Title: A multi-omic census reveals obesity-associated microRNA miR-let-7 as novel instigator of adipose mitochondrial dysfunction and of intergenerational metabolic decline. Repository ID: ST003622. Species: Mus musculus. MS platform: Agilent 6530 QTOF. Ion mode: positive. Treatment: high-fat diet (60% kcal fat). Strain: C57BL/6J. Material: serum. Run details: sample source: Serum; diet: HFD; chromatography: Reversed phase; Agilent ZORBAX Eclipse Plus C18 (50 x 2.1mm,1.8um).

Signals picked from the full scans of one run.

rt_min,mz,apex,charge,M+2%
1.27,224.127,1.2e3,-,-
1.27,269.074,9.4e2,-,-
1.27,529.210,6.8e2,-,-
1.28,100.076,2.7e3,-,-
1.28,196.097,1.8e3,1,-
1.28,428.286,1.6e3,1,-
1.28,163.115,1.2e3,-,-
1.28,146.115,1.1e3,-,-
1.28,261.011,1.1e3,-,-
1.28,333.177,7.6e2,-,-
1.28,189.087,3.7e3,-,-
1.28,86.097,2.9e3,-,-
1.28,274.176,1.9e3,-,-
1.28,323.005,1.5e3,-,-
1.28,233.049,1.3e3,-,-
1.28,320.966,1.0e3,-,-
1.28,438.165,9.8e2,-,-
1.29,227.043,1.9e3,-,-
1.29,126.020,1.5e3,-,-
1.29,102.013,1.1e3,-,-
1.29,178.122,1.0e3,-,-
1.29,271.039,9.5e2,-,-
1.29,158.005,1.8e3,-,-
1.29,158.962,1.7e3,-,-
1.29,170.091,1.4e3,-,-
1.29,126.047,8.0e2,-,-
1.30,336.108,1.5e3,-,-
1.30,186.077,1.2e3,-,-
1.30,120.070,1.2e3,-,-
1.30,265.023,1.1e3,-,-
1.30,130.007,9.8e2,-,-
1.30,358.088,9.7e2,-,-
1.31,118.049,2.7e3,-,-
1.31,194.119,1.1e3,-,-
1.31,135.001,7.6e2,-,-
1.31,147.108,3.1e3,-,-
1.31,162.014,2.0e3,-,-
1.31,385.098,1.4e3,-,-
1.31,174.957,9.4e2,-,-
1.32,76.040,2.7e3,-,-
